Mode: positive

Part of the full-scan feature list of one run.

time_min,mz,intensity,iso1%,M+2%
7.24,331.094,1.3e1,-,-
7.24,113.017,9.1e0,-,-
7.26,169.984,1.6e1,-,-
7.27,184.983,1.0e1,-,-
7.28,303.884,1.0e1,-,-
7.29,142.973,1.1e1,-,-
7.31,111.982,2.6e1,-,-
7.31,528.168,1.5e1,-,-
7.31,143.962,1.4e1,-,-
7.32,102.095,1.5e1,-,-
7.33,159.968,1.6e1,-,-
7.34,114.966,9.0e0,-,-
7.35,527.165,5.2e1,-,-
7.35,110.021,2.6e1,-,-
7.35,111.520,1.2e1,-,-
7.35,149.964,9.6e0,-,-
7.37,171.997,1.9e1,-,-
7.37,112.960,1.8e1,-,-
7.40,113.018,8.1e0,-,-
7.41,100.510,1.9e1,-,-
7.42,139.990,2.1e1,-,-
7.42,117.937,9.1e0,-,-
7.42,126.968,1.1e1,-,-
7.43,149.959,1.3e1,-,-
7.44,143.962,1.3e1,-,-
7.47,114.975,1.1e1,-,-
7.48,169.981,2.0e1,-,-
7.48,142.965,9.1e0,-,-
7.48,117.953,8.1e0,-,-
7.49,159.967,1.5e1,-,-
7.50,283.078,9.1e0,-,-
7.51,266.070,3.3e1,-,-
7.51,171.996,1.2e1,-,-
7.53,147.125,1.9e1,-,-
7.54,114.970,1.4e1,-,-
7.55,307.094,4.4e1,-,-
7.56,165.130,2.4e1,-,-
7.56,182.989,1.3e1,-,-
7.58,266.065,4.6e1,-,-
7.58,147.120,2.7e1,-,-
7.58,111.992,1.4e1,-,-
7.59,139.989,1.5e1,-,-
7.59,186.962,4.2e1,-,-
7.59,387.176,2.9e1,-,-
7.59,111.986,2.4e1,-,-
7.59,177.131,1.6e1,-,-
7.60,714.405,4.7e1,-,-
7.60,426.174,1.1e1,-,-
7.60,716.431,1.1e1,-,-
7.61,385.173,4.9e1,-,-
7.61,154.997,1.9e1,-,-
7.61,117.959,8.1e0,-,-
7.62,149.137,3.1e1,-,-
7.62,201.015,9.1e0,-,-
7.63,155.003,2.4e1,-,-
7.63,151.110,1.0e1,-,-
7.64,603.334,1.1e1,-,-
7.64,196.147,1.7e1,-,-
7.64,601.331,1.6e1,-,-
7.64,111.524,1.3e1,-,-
7.64,130.015,8.1e0,-,-
7.65,307.093,3.9e1,-,-
7.65,159.120,1.8e1,-,-
7.65,376.317,1.6e1,-,-
7.65,150.143,8.1e0,-,-
7.66,353.238,6.2e1,-,-
7.66,714.421,5.7e1,-,-
7.66,156.968,1.2e1,-,-
7.66,107.089,9.1e0,-,-
7.67,133.106,2.5e1,-,-
7.67,278.229,1.9e1,-,-
7.68,135.122,2.2e1,-,-
7.68,213.160,1.8e1,-,-
7.69,197.160,5.4e1,-,-
7.69,483.254,2.7e1,-,-
7.69,117.965,1.1e1,-,-
7.70,273.088,2.3e1,-,-
7.71,159.964,1.4e1,-,-
7.72,114.973,1.4e1,-,-
7.73,483.246,2.8e1,-,-
7.73,171.998,1.3e1,-,-
7.74,143.963,1.4e1,-,-
7.75,128.957,4.5e1,-,-
7.75,268.084,1.9e1,-,-
7.75,158.010,1.5e1,-,-
7.75,237.150,1.2e1,-,-
7.75,171.995,1.5e1,-,-
7.75,119.084,1.2e1,-,-
7.75,309.100,1.0e1,-,-
7.75,112.523,1.0e1,-,-
7.76,271.094,4.9e1,-,-
7.78,139.990,1.8e1,-,-
7.78,159.967,1.3e1,-,-
7.79,112.959,1.7e1,-,-
7.80,111.519,1.1e1,-,-
7.80,201.018,9.1e0,-,-
7.81,111.985,2.7e1,-,-
7.81,241.891,2.2e1,-,-
7.81,258.899,1.0e1,-,-
7.81,242.892,9.8e0,-,-
7.82,110.020,2.7e1,-,-
7.83,158.004,1.5e1,-,-
7.85,236.943,8.1e0,-,-
7.86,550.318,2.5e1,-,-
7.87,113.018,1.1e1,-,-
7.89,115.967,2.4e1,-,-
7.91,102.094,1.7e1,-,-
7.91,182.986,1.7e1,-,-
7.92,100.511,2.3e1,-,-
7.92,143.960,1.0e1,-,-
7.92,257.228,1.9e1,-,-
7.92,158.010,1.4e1,-,-
7.92,547.300,1.0e1,-,-
7.93,110.023,2.8e1,-,-
7.93,111.985,2.6e1,-,-
7.93,159.971,2.3e1,-,-
7.93,283.247,1.6e1,-,-
7.94,567.322,5.1e1,-,-
7.94,550.319,4.3e1,-,-
7.95,638.254,4.1e1,-,-
7.95,639.257,3.1e1,-,-
7.95,169.981,1.5e1,-,-
7.95,467.295,9.1e0,-,-
7.96,186.964,5.0e1,-,-
7.96,112.960,1.6e1,-,-
7.96,145.935,1.4e1,-,-
7.96,679.305,1.0e1,-,-
7.96,140.994,8.8e0,-,-
7.97,680.267,8.1e0,-,-
7.99,186.960,5.5e1,-,-
8.00,607.308,1.2e1,-,-
8.01,567.328,4.3e1,-,-
8.02,111.522,1.5e1,-,-
8.03,117.961,1.1e1,-,-
8.03,640.275,9.1e0,-,-
8.03,137.993,8.1e0,-,-
8.03,639.253,2.5e1,-,-
8.03,156.977,1.5e1,-,-
8.03,607.324,1.1e1,-,-
8.04,241.895,1.9e1,-,-
8.04,142.967,1.1e1,-,-
8.05,111.525,1.3e1,-,-
8.06,201.017,1.2e1,-,-
8.07,638.242,3.0e1,-,-
8.07,169.985,2.2e1,-,-
8.07,159.966,1.4e1,-,-
8.07,130.015,1.2e1,-,-
8.08,100.512,2.0e1,-,-
8.08,182.989,1.9e1,-,-
8.09,130.967,6.1e1,-,-
8.09,102.093,2.0e1,-,-
8.09,485.300,1.5e1,-,-
8.09,113.019,1.4e1,-,-
8.11,111.525,1.6e1,-,-
8.11,112.520,1.0e1,-,-
8.12,100.510,1.8e1,-,-
8.12,130.010,1.0e1,-,-
8.13,184.980,1.2e1,-,-
8.13,186.964,5.4e1,-,-
8.13,258.891,1.0e1,-,-
8.14,149.028,1.1e1,-,-
8.17,112.964,1.8e1,-,-
8.19,115.968,2.2e1,-,-
8.19,241.891,1.8e1,-,-
8.20,126.959,8.1e0,-,-
8.21,114.966,1.0e1,-,-
8.23,169.986,2.3e1,-,-
8.23,158.007,1.4e1,-,-
8.23,113.015,1.1e1,-,-
8.24,186.960,4.7e1,-,-
8.24,182.983,2.3e1,-,-
8.24,139.985,2.2e1,-,-
8.24,243.895,9.6e0,-,-
8.26,128.957,6.2e1,-,-
8.26,154.998,2.8e1,-,-
8.26,111.985,2.5e1,-,-
8.27,139.994,1.8e1,-,-
8.27,156.968,1.0e1,-,-
8.28,169.982,1.6e1,-,-
8.30,186.965,4.9e1,-,-
8.30,169.977,1.6e1,-,-
8.30,156.978,2.1e1,-,-
8.33,137.989,1.1e1,-,-
8.33,100.015,9.1e0,-,-
8.34,182.987,2.2e1,-,-
8.36,130.968,6.0e1,-,-
8.38,169.982,1.9e1,-,-
8.40,115.966,1.8e1,-,-
8.40,102.099,1.3e1,-,-
8.41,145.965,1.5e1,-,-
8.41,139.992,2.4e1,-,-
8.43,111.989,2.0e1,-,-
8.46,154.998,2.4e1,-,-
8.47,130.971,5.8e1,-,-
8.48,158.004,1.3e1,-,-
8.48,313.284,8.1e0,-,-
8.51,186.962,5.7e1,-,-
8.51,117.970,8.5e0,-,-
8.52,139.991,2.3e1,-,-
8.52,131.974,8.1e0,-,-
8.53,113.019,8.7e0,-,-
8.55,156.965,8.1e0,-,-
8.56,117.964,1.0e1,-,-
8.57,145.935,1.6e1,-,-
8.57,171.999,1.3e1,-,-
8.57,185.993,9.0e0,-,-
8.59,153.986,8.1e0,-,-
8.59,485.309,8.1e0,-,-
8.61,102.095,1.5e1,-,-
8.61,185.980,1.0e1,-,-
8.63,143.961,1.2e1,-,-
8.64,137.993,8.1e0,-,-
8.66,115.967,2.4e1,-,-
8.66,111.524,1.7e1,-,-
8.67,117.935,1.0e1,-,-
8.68,171.990,1.2e1,-,-
8.68,156.973,1.7e1,-,-
8.69,149.953,1.0e1,-,-
8.71,115.972,2.3e1,-,-
8.73,102.092,1.9e1,11,-
8.73,130.015,1.3e1,-,-
8.74,141.002,1.0e1,-,-
8.74,186.961,5.1e1,-,-
8.74,114.972,1.1e1,-,-
8.75,112.963,2.0e1,-,-
8.75,236.944,1.0e1,-,-
8.76,130.970,6.2e1,-,-
8.77,100.511,2.9e1,-,-
8.78,182.986,2.3e1,-,-
8.79,112.019,5.5e1,-,-
8.79,139.993,2.2e1,-,-
8.79,143.967,1.7e1,-,-
8.80,115.968,2.7e1,-,-
8.80,241.890,1.5e1,-,-
8.82,111.521,1.6e1,-,-
8.82,467.277,1.0e1,-,-
8.87,143.960,1.5e1,-,-
8.88,153.979,1.0e1,-,-
8.90,169.981,2.0e1,-,-
8.90,112.960,1.8e1,-,-
8.90,241.896,1.7e1,-,-
8.90,187.955,9.1e0,-,-
8.92,303.891,1.3e1,-,-
8.94,145.934,1.3e1,-,-
8.94,112.520,1.2e1,-,-
8.96,114.977,8.1e0,-,-
8.96,102.093,1.8e1,-,-
8.97,186.964,4.9e1,-,-
8.97,158.007,1.7e1,-,-
8.98,433.254,3.8e1,-,-
8.98,111.985,2.7e1,-,-
8.98,154.997,2.6e1,-,-
8.98,141.002,1.1e1,-,-
8.99,130.010,1.0e1,-,-
9.00,114.974,1.2e1,-,-
9.00,142.966,1.1e1,-,-
9.00,369.181,9.1e0,-,-
9.00,434.263,8.1e0,-,-
9.01,474.261,3.3e1,36,-
9.01,117.959,9.1e0,-,-
9.01,143.965,1.6e1,-,-
9.01,487.113,9.4e0,-,-
9.01,100.015,9.1e0,-,-
9.02,159.972,1.8e1,-,-
9.02,172.000,1.2e1,-,-
9.03,114.970,1.1e1,-,-
9.03,140.995,1.0e1,-,-
9.04,158.007,1.9e1,-,-
9.04,486.114,1.7e1,-,-
9.06,258.892,1.1e1,-,-
9.07,105.073,5.0e1,-,-
9.07,425.150,2.0e1,-,-
9.07,143.957,2.0e1,-,-
9.07,121.067,2.6e1,-,-
9.07,466.234,2.6e1,-,-
9.08,267.128,2.5e1,-,-
9.08,169.979,1.6e1,-,-
9.08,106.074,8.1e0,-,-
9.09,114.973,8.1e0,-,-
9.10,130.968,4.7e1,-,-
9.10,154.996,3.0e1,-,-
9.11,128.956,6.1e1,-,-
9.11,139.994,2.6e1,-,-
9.11,112.520,1.3e1,-,-
9.12,102.095,1.7e1,-,-
9.12,112.960,1.3e1,-,-
9.12,113.016,1.1e1,-,-
9.14,169.982,1.7e1,-,-
9.15,143.962,1.7e1,-,-
9.15,281.106,1.2e1,-,-
9.16,186.961,5.3e1,-,-
9.18,158.006,1.5e1,-,-
9.18,201.011,1.4e1,-,-
9.19,121.065,2.1e1,-,-
9.19,143.959,1.6e1,-,-
9.20,111.985,2.4e1,-,-
9.23,159.964,1.3e1,-,-
9.26,466.237,1.4e1,-,-
9.27,112.963,1.5e1,-,-
9.27,410.181,1.3e1,-,-
9.28,433.252,4.2e1,-,-
9.29,419.227,2.2e1,-,-
9.30,113.013,1.2e1,-,-
9.34,258.897,1.3e1,-,-
9.34,130.013,9.1e0,-,-
9.34,110.521,8.1e0,-,-
9.35,186.966,5.2e1,-,-
9.35,110.018,4.4e1,-,-
9.36,115.970,2.8e1,-,-
9.36,169.984,2.5e1,-,-
9.36,184.986,1.9e1,-,-
9.36,112.966,1.7e1,-,-
9.38,111.985,2.5e1,-,-
9.40,130.971,5.6e1,-,-
9.42,186.961,5.5e1,-,-
9.42,112.522,1.3e1,-,-
9.43,182.980,2.0e1,-,-
9.44,145.938,1.5e1,-,-
9.44,102.095,1.5e1,-,-
9.44,117.963,1.3e1,-,-
9.44,144.983,9.1e0,-,-
9.46,155.003,1.9e1,-,-
9.47,143.962,1.9e1,-,-
9.48,153.983,8.5e0,-,-
9.50,130.010,1.2e1,-,-
9.50,172.000,9.5e0,-,-
9.50,111.522,1.8e1,-,-
9.51,149.961,9.1e0,-,-
9.52,112.018,6.2e1,-,-
9.52,111.984,2.2e1,-,-
9.56,130.972,4.8e1,-,-
9.56,112.962,1.8e1,-,-
9.56,113.019,1.3e1,-,-
9.57,158.004,1.3e1,-,-
9.59,112.522,1.2e1,-,-
9.61,111.523,2.5e1,-,-
9.61,112.518,1.2e1,-,-
9.61,100.014,9.1e0,-,-
9.61,140.994,1.6e1,-,-
9.63,139.996,2.7e1,-,-
9.63,139.017,9.7e0,-,-
9.66,130.969,4.6e1,-,-
9.67,112.962,1.6e1,-,-
9.67,114.974,1.3e1,-,-
9.72,145.951,1.5e1,-,-
9.72,186.961,4.9e1,-,-
9.72,241.891,1.9e1,-,-
9.73,258.891,1.5e1,-,-
9.74,169.985,1.1e1,-,-
9.76,171.998,1.1e1,-,-
9.77,111.522,2.1e1,-,-
9.78,143.965,2.2e1,-,-
9.78,159.966,1.2e1,-,-
9.80,102.093,1.0e1,-,-
9.81,139.992,2.6e1,-,-
9.81,143.960,1.9e1,-,-
9.82,111.984,2.2e1,-,-
9.83,115.969,3.0e1,-,-
9.83,184.990,2.2e1,-,-
9.83,101.074,8.1e0,-,-
9.83,241.894,2.4e1,-,-
9.84,303.891,9.1e0,-,-
9.84,100.011,8.1e0,-,-
9.88,241.886,1.7e1,-,-
9.89,159.966,1.3e1,-,-
9.89,126.959,8.1e0,-,-
9.89,130.008,8.1e0,-,-
9.90,114.973,1.0e1,-,-
9.91,115.969,2.8e1,-,-
9.91,112.520,1.7e1,-,-
9.91,102.096,1.6e1,-,-
9.91,113.015,9.1e0,-,-
9.92,111.519,1.8e1,-,-
9.92,169.978,1.7e1,-,-
9.93,141.967,6.3e1,-,-
9.94,128.954,4.9e1,-,-
9.94,201.013,1.3e1,-,-
9.95,185.987,8.1e0,-,-
9.96,145.960,1.4e1,-,-
9.97,130.970,4.4e1,-,-
9.97,117.959,1.4e1,-,-
9.97,156.969,1.3e1,-,-
9.98,159.971,1.8e1,-,-
9.99,130.014,9.1e0,-,-
10.00,184.989,1.6e1,-,-
10.01,113.021,1.1e1,-,-
10.02,184.985,1.8e1,-,-
10.03,102.094,9.1e0,-,-
10.04,172.001,1.5e1,-,-
10.05,111.979,1.4e1,-,-
10.06,169.989,1.5e1,-,-
10.06,165.983,8.1e0,-,-
10.07,113.969,5.8e1,14,-
10.07,145.957,1.2e1,-,-
10.08,186.961,4.6e1,-,-
10.09,102.096,1.3e1,-,-
10.09,171.999,1.0e1,-,-
10.09,346.300,1.0e1,-,-
10.10,139.994,3.2e1,-,-
10.10,112.961,1.4e1,-,-
